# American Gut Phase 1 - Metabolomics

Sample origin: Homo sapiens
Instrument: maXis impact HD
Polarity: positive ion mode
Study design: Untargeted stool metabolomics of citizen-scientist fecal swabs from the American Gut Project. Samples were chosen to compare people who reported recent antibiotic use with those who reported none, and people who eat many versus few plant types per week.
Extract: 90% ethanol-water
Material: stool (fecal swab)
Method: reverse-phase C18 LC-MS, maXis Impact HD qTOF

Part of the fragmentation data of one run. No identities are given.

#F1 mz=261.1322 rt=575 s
112.0858[123], 143.1641[40], 164.0650[50], 164.1047[40], 226.1599[52], 261.1312[999]

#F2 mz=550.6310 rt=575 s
87.0371[43], 118.0843[50], 133.0738[66], 227.2040[58], 244.1568[60], 259.0634[44], 266.1351[49], 266.1703[43], 283.2610[52], 298.3463[118], 479.3280[49], 480.3180[70], 500.2635[43], 547.2853[66], 547.3415[61], 548.2986[53], 548.3743[87], 550.6281[999]

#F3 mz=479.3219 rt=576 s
87.0435[39], 89.0598[35], 98.9842[999], 114.1349[35], 116.9897[50], 163.1456[39], 177.1211[44], 267.1743[276], 268.1707[95], 269.1843[37], 311.1274[83], 389.0562[44], 435.3619[150], 436.3715[45], 437.3701[49], 439.3596[44], 477.4074[39], 479.3238[584]

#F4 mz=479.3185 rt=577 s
89.0606[39], 95.0449[34], 98.9849[999], 113.1322[42], 116.9966[109], 119.0060[90], 169.1239[48], 221.1412[41], 242.2868[35], 267.1708[322], 268.1754[58], 270.2172[36], 281.1019[45], 329.3023[46], 435.3638[138], 436.3716[81], 476.2833[45], 479.3244[849]

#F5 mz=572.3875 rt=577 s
93.0694[82], 131.0679[82], 179.1795[94], 227.2000[191], 255.2282[82], 266.2502[79], 266.2923[112], 284.2919[251], 350.2816[88], 427.2764[91], 444.2953[79], 494.1939[79], 527.3484[121], 552.5413[85], 569.3140[133], 569.3911[121], 570.4652[85], 572.3884[999]

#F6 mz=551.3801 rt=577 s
87.0423[999], 113.1290[338], 118.0846[394], 121.1005[493], 124.9343[352], 171.1425[380], 210.0793[408], 233.1196[324], 255.2287[634], 283.2638[408], 298.3508[662], 312.2581[408], 357.2757[380], 385.0804[408], 432.4271[324], 489.4306[366], 547.3695[450], 548.8677[619]

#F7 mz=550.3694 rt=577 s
119.0873[133], 132.1020[103], 157.1209[103], 199.1702[116], 228.2047[120], 283.2555[116], 296.2573[111], 311.1310[124], 326.3094[137], 479.3245[219], 480.2387[133], 497.3318[111], 543.8419[120], 547.3732[249], 547.8775[150], 548.3544[390], 548.4001[137], 550.3727[999]

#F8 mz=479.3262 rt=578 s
98.9845[999], 100.9877[37], 116.9963[88], 124.9416[60], 133.0885[57], 142.9512[38], 267.1741[66], 283.2614[27], 311.1445[40], 435.3510[128], 436.3198[31], 436.3585[88], 437.3821[42], 459.2901[32], 476.2987[61], 476.3946[37], 477.3268[55], 479.3209[704]

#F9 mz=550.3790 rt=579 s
81.0277[445], 83.0620[304], 112.1184[348], 130.0515[293], 131.0787[391], 276.2352[402], 298.3484[749], 314.6785[380], 382.2062[402], 479.3177[402], 480.3179[662], 547.2825[456], 547.3660[945], 547.3992[532], 547.8992[413], 548.3466[434], 548.8557[358], 550.3784[999]

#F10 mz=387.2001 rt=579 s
147.1181[47], 216.9244[62], 341.1969[107], 342.2000[64], 368.2536[47], 371.2227[112], 385.1774[43], 385.2559[419], 385.2909[450], 387.1988[999]

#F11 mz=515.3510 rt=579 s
98.9848[47], 199.0636[75], 205.1319[65], 251.1994[47], 256.2605[101], 260.1147[57], 262.1178[49], 321.2802[42], 373.7799[47], 443.7470[47], 479.3085[42], 498.3426[67], 500.8440[53], 511.9890[55], 512.3461[53], 512.4905[97], 513.4156[93], 515.3529[999]

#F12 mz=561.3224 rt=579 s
98.9869[104], 124.0854[67], 137.0595[50], 145.0986[52], 227.1979[91], 253.2216[48], 271.1155[46], 282.2757[137], 310.3204[85], 360.7128[80], 411.8137[50], 515.3268[68], 516.3216[48], 542.4075[72], 558.5314[52], 559.3781[999], 559.5168[118], 561.3262[638]

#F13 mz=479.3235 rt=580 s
80.9470[35], 89.0590[54], 98.9843[970], 116.9939[74], 124.9384[89], 165.0844[35], 244.0393[35], 267.1700[84], 268.1685[39], 283.1706[36], 284.0798[45], 360.2591[35], 387.0582[38], 419.2239[42], 435.3753[147], 436.3534[138], 477.3306[35], 479.3247[999]

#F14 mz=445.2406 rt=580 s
101.0940[63], 133.0867[53], 177.1123[42], 199.0725[65], 227.2016[63], 331.1872[42], 341.2054[51], 371.2278[46], 385.3390[40], 399.2346[110], 442.3065[38], 443.3374[300], 445.2410[999]

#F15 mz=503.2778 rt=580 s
123.1177[55], 131.0669[53], 133.0880[49], 168.0809[49], 171.0391[55], 205.1979[59], 221.1390[55], 254.2507[71], 292.9512[39], 308.2931[61], 314.2693[43], 393.7804[61], 457.2685[43], 458.2575[49], 489.6958[51], 501.3418[161], 501.3802[546], 503.2815[999]

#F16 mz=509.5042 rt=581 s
83.0879[74], 225.2304[71], 226.2189[130], 238.8036[79], 253.2664[162], 254.2478[231], 255.2424[111], 281.3023[140], 282.2398[157], 282.2814[445], 283.2664[177], 299.3000[123], 310.3125[165], 315.2997[76], 506.3409[116], 506.8589[140], 507.2702[71], 509.5074[999]

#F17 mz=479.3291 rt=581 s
87.0450[34], 93.0687[44], 98.9833[771], 116.9950[148], 127.1484[39], 159.1360[37], 161.0971[33], 227.1805[56], 256.2581[55], 267.1783[64], 347.3318[36], 381.1557[34], 431.9856[42], 435.3625[61], 436.3662[53], 437.3675[33], 453.4492[39], 479.3230[999]

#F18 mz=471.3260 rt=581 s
87.0443[55], 125.1331[97], 245.8364[108], 423.3325[60], 427.3437[68], 451.3327[47], 451.3669[47], 468.3633[74], 468.4132[47], 468.4737[55], 468.5316[97], 469.2575[53], 469.2925[76], 469.3640[150], 469.4799[97], 471.3312[999]

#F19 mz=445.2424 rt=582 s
91.0580[40], 223.0722[41], 279.2724[34], 329.1703[47], 338.3433[38], 380.3437[49], 399.2377[162], 443.2972[164], 443.3349[155], 445.2396[999]

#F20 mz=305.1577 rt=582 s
122.9818[58], 303.1411[68], 303.3104[135], 305.1543[999]

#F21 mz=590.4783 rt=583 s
87.0450[100], 103.0404[104], 227.2082[150], 229.2084[107], 230.8909[114], 255.2325[321], 264.2693[104], 310.3097[154], 340.2419[110], 352.3150[110], 435.2502[107], 530.5404[104], 587.4108[234], 587.5570[344], 588.4692[157], 588.5468[227], 588.8885[201], 590.4698[999]

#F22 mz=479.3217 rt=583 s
98.9854[571], 116.9940[185], 177.1201[47], 234.0706[44], 242.2536[40], 243.2500[42], 255.2299[39], 311.1417[106], 435.3226[86], 435.3690[113], 437.3721[51], 475.2296[37], 476.2970[135], 476.4341[42], 477.2309[71], 477.2683[45], 477.4234[40], 479.3228[999]

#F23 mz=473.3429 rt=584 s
98.9838[293], 133.0859[28], 158.0957[29], 208.9140[25], 259.2040[29], 267.1302[28], 267.1730[127], 285.1838[28], 289.1461[27], 319.1461[35], 407.7950[28], 429.0338[26], 435.3615[57], 436.8614[28], 471.2540[75], 471.3331[667], 471.4441[35], 473.3422[999]

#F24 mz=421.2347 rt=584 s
86.0979[65], 87.0366[47], 146.9828[117], 149.0743[60], 227.2014[65], 239.1482[132], 241.1640[65], 303.9554[70], 321.0333[60], 321.0907[70], 321.1397[337], 373.1212[52], 377.3191[75], 379.3062[52], 381.2018[62], 384.7258[70], 419.1605[60], 421.2306[999]

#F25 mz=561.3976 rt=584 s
81.0692[44], 123.0569[42], 124.0885[111], 124.9381[45], 178.1196[32], 227.2066[42], 255.2062[45], 255.2377[79], 282.2803[72], 304.0366[32], 457.2813[33], 509.3284[49], 553.0225[39], 558.6983[31], 559.3829[999], 559.5240[131], 559.5759[38], 561.3920[677]

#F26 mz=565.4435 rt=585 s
281.3037[53], 282.2795[277], 283.2823[102], 284.2877[74], 310.3072[216], 311.2881[53], 311.3249[87], 327.3357[68], 344.2766[132], 372.1844[42], 479.3152[50], 516.3188[105], 562.3251[80], 562.4004[164], 563.3301[123], 563.3810[156], 563.7399[46], 565.4474[999]

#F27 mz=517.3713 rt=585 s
85.1013[35], 151.0372[45], 251.0762[55], 273.1700[41], 283.2714[62], 285.8191[48], 331.1704[52], 339.1896[44], 348.0416[41], 377.3254[34], 386.1732[35], 470.3045[34], 479.2997[46], 491.0565[35], 492.3049[35], 496.4692[44], 515.3581[992], 517.3729[999]

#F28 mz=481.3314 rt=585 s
85.1018[53], 98.9863[67], 118.9992[62], 124.9376[65], 154.0808[55], 171.8436[47], 177.1128[95], 195.1212[60], 227.2020[72], 279.1734[63], 287.1684[67], 310.1794[53], 311.1297[106], 311.2898[67], 316.1953[56], 459.3998[62], 479.3215[999], 481.3332[274]

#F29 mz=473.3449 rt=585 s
81.0712[73], 98.9853[413], 115.0748[53], 116.9985[60], 243.0340[51], 289.1422[68], 311.2888[60], 336.9632[45], 353.3515[43], 411.2766[49], 435.3555[231], 435.6758[56], 436.1114[71], 470.3927[75], 471.1874[81], 471.2776[64], 471.3304[999], 473.3458[789]

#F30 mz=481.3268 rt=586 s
98.9834[52], 124.9379[61], 125.1319[63], 145.1009[48], 167.0218[48], 197.1171[59], 283.2509[56], 295.1134[48], 311.1339[138], 315.2023[61], 333.1567[50], 382.0398[48], 409.2000[61], 422.2406[69], 453.2115[61], 479.2373[61], 479.3214[999], 481.3331[343]

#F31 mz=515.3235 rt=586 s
97.1050[545], 101.0651[484], 127.0769[424], 129.0429[530], 177.1136[484], 256.2622[620], 274.3453[424], 284.2683[727], 296.1974[439], 348.1416[363], 367.8369[439], 453.2131[605], 467.3533[348], 474.9088[590], 495.3792[999], 496.3942[515], 512.8425[605], 513.4071[954]

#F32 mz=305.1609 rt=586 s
176.1216[812], 283.0877[999], 303.1439[874]

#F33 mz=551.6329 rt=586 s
99.0811[107], 114.0892[96], 159.0919[75], 248.1587[139], 253.1476[78], 256.2624[84], 278.9541[93], 296.3258[81], 298.3192[90], 298.3491[214], 407.4355[78], 509.3419[96], 531.2828[75], 533.3246[87], 534.4304[93], 537.4476[87], 548.3472[96], 551.6281[999]

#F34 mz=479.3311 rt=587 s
98.9847[999], 100.8911[72], 113.1357[59], 205.0922[62], 227.1990[54], 233.0666[67], 265.9428[75], 267.1693[155], 279.1781[86], 311.1439[88], 312.1388[88], 400.3119[48], 435.3564[51], 436.9893[59], 437.3633[80], 476.3510[48], 477.3616[51], 477.8218[48]

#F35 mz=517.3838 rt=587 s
87.0573[38], 133.0867[50], 176.9485[46], 253.0430[38], 296.8485[53], 311.1303[35], 319.1358[53], 320.3142[48], 326.1476[66], 469.3195[63], 479.3248[211], 513.2944[41], 514.9116[53], 515.3585[999]

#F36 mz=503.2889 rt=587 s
158.9637[60], 237.7474[60], 241.1056[44], 319.1090[37], 341.1954[108], 353.2363[54], 357.1905[48], 424.3527[48], 457.2855[85], 485.3322[42], 488.0961[37], 501.3301[329], 501.3807[547], 501.4692[40], 503.2874[999]

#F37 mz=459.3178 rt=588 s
153.0015[36], 187.0177[31], 221.1872[36], 252.9800[43], 261.1024[54], 277.1003[50], 288.8514[33], 289.1579[35], 315.1924[36], 320.1449[38], 327.1711[43], 395.3818[42], 437.9598[49], 441.2783[40], 453.2071[35], 457.2793[147], 457.3421[999], 459.3220[210]

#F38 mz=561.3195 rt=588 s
124.0881[128], 125.0877[39], 136.9314[44], 147.0615[41], 171.1400[45], 281.2920[38], 282.2785[149], 309.3223[36], 340.9175[44], 342.8539[50], 377.2675[38], 436.3568[38], 515.3132[114], 539.5292[45], 559.2789[125], 559.3831[999], 559.5298[64], 561.3226[950]

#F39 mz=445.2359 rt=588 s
103.0735[122], 133.0869[84], 233.0668[70], 275.3187[61], 283.2642[79], 299.1484[96], 331.3672[79], 356.2821[131], 394.3194[76], 399.0746[61], 399.2257[79], 399.2603[192], 404.9721[58], 417.2588[84], 439.4209[58], 443.2948[245], 443.3348[480], 445.2416[999]

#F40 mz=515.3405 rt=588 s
89.0605[574], 133.0829[557], 159.1213[623], 177.1071[426], 256.2600[393], 282.3095[344], 318.7827[360], 323.2766[426], 327.2060[410], 388.9806[393], 448.0481[623], 457.2907[377], 458.4018[377], 469.3153[639], 511.3221[360], 513.3437[705], 513.4018[999], 513.5098[787]

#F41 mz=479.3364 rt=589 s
98.9834[999], 99.9902[66], 116.9931[43], 124.0540[68], 124.9391[62], 133.0828[39], 237.2066[54], 239.1181[64], 243.7563[49], 267.1634[77], 269.1722[60], 283.2673[47], 311.1342[100], 435.3646[107], 439.8394[34], 465.3881[49], 476.9889[39], 477.4787[38]

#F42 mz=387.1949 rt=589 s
267.1250[51], 339.3454[46], 369.2294[60], 371.2273[55], 385.2663[133], 385.2942[285], 387.1978[999]

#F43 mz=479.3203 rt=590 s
98.9842[201], 99.1171[37], 124.9375[31], 227.1980[29], 256.3041[28], 267.1733[24], 270.8901[22], 274.2131[23], 311.1416[37], 436.3250[23], 436.3661[50], 437.3580[28], 439.8379[23], 476.3228[58], 477.2800[50], 477.4339[63], 479.3238[999]

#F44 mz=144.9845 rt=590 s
118.9671[27], 121.9664[999], 123.9627[35], 131.9613[201], 144.9836[171]

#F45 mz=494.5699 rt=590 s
98.9832[999], 157.1205[74], 162.9108[108], 163.0457[71], 237.1686[92], 267.1873[77], 277.8135[123], 283.2741[68], 315.1565[71], 325.1254[86], 379.8066[83], 435.2368[105], 435.3514[151], 453.3264[80], 487.7939[89], 491.3100[77], 492.5529[218], 494.5642[384]

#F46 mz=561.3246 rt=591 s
87.0427[59], 99.0443[44], 122.9378[51], 124.0877[166], 125.0739[43], 199.1283[49], 226.9557[52], 282.2889[56], 310.2742[46], 310.3152[90], 339.1636[59], 378.9893[54], 515.3267[62], 516.3246[66], 548.0737[44], 559.3816[859], 559.5153[141], 561.3270[999]

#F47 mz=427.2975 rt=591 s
149.0423[63], 188.1068[65], 215.1206[65], 229.0089[50], 257.0957[50], 321.2507[50], 324.3238[95], 399.2512[52], 424.3457[54], 425.2067[56], 425.3197[74], 427.3015[999]

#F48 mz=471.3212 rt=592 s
75.9053[64], 172.1130[71], 178.1225[44], 214.1450[49], 216.1071[54], 241.9642[86], 289.0780[81], 301.0095[42], 321.3188[62], 383.1264[57], 385.3899[74], 423.3437[42], 425.2865[54], 468.2457[66], 468.4236[44], 469.2407[74], 469.4362[49], 471.3274[999]

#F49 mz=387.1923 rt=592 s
177.1104[191], 229.1768[227], 252.1394[318], 261.1435[182], 283.1449[218], 329.0110[173], 341.1879[272], 342.1949[263], 360.9532[191], 368.0605[300], 371.2200[236], 385.1605[173], 385.2576[163], 385.2978[999]

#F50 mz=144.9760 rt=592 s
121.9662[999], 122.9725[75], 123.9618[59], 131.9622[109], 132.9599[65]

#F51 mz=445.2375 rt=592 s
90.9772[78], 175.0728[40], 178.9990[38], 192.9011[95], 256.1184[38], 304.9799[65], 337.0032[57], 399.2320[135], 400.2578[44], 401.2385[46], 413.0627[72], 442.1215[53], 443.2535[55], 443.2932[148], 443.3384[413], 445.2424[999]

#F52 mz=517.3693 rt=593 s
83.0624[37], 124.9361[58], 125.1288[49], 149.0457[36], 165.1603[46], 264.2206[42], 264.2672[57], 329.2127[49], 347.1421[40], 356.2173[33], 470.3218[70], 479.2214[37], 479.3292[247], 480.3301[33], 514.9330[40], 515.3535[974], 515.3875[524], 517.3692[999]

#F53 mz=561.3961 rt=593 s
124.0855[69], 140.0635[38], 227.1976[38], 233.1732[32], 265.2567[30], 282.2758[40], 353.2341[29], 389.9767[42], 457.2639[58], 480.3704[27], 515.3344[54], 530.8655[33], 547.3386[27], 552.3776[32], 559.3877[638], 559.4118[554], 559.5123[79], 561.3960[999]

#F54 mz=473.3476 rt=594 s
86.0952[40], 98.9840[225], 99.9854[37], 147.1156[35], 174.0005[34], 246.0445[51], 260.9896[34], 304.9739[31], 346.1909[41], 351.1397[31], 405.1538[32], 425.2917[41], 430.9707[40], 435.3546[34], 461.3776[32], 471.3437[414], 471.7543[40], 473.3434[999]

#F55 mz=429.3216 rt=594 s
90.9768[97], 137.1310[50], 144.9658[53], 151.0729[76], 190.8973[100], 228.1989[69], 239.1338[61], 254.2457[76], 257.1679[63], 261.0706[55], 277.1773[63], 311.2926[137], 325.3278[53], 365.1127[53], 371.1695[82], 413.2616[66], 427.3072[917], 429.3184[999]

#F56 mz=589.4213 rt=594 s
122.9361[59], 178.9992[59], 190.1608[64], 258.1833[66], 278.0943[73], 284.2657[57], 310.3131[82], 373.1938[57], 375.2298[59], 431.2159[66], 495.0624[77], 521.4961[57], 527.1527[64], 586.3985[86], 586.4359[73], 587.4211[406], 587.5453[277], 589.4276[999]

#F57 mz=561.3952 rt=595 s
171.1385[50], 200.0968[51], 217.0993[53], 260.1012[60], 281.3019[58], 282.2827[126], 293.8795[63], 425.2746[48], 515.3204[100], 516.3311[61], 534.2093[45], 553.2793[46], 558.4497[120], 559.2861[68], 559.3839[694], 559.5133[86], 559.8719[46], 561.3979[999]

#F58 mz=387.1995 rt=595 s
216.9216[48], 255.2348[33], 261.8060[45], 269.2490[29], 324.3291[38], 329.1963[45], 334.8033[91], 341.1887[122], 345.1243[28], 351.1573[38], 364.0147[40], 373.2102[74], 381.4276[40], 385.2545[81], 385.2895[185], 387.2015[999]

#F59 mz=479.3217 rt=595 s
98.9844[184], 124.9378[218], 150.0616[32], 169.1657[34], 242.2822[33], 251.1895[31], 267.1759[30], 268.1772[27], 311.1368[103], 312.1351[37], 399.3261[68], 435.3542[43], 476.2873[25], 476.3173[38], 476.3563[52], 479.3240[999]

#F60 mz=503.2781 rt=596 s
156.9436[38], 182.0948[51], 222.2182[37], 262.2514[28], 353.2310[24], 389.3129[30], 399.2208[25], 408.1509[31], 412.2730[23], 439.2771[35], 457.2791[111], 485.3409[24], 500.3689[58], 501.3716[494], 501.4438[24], 503.2827[999]
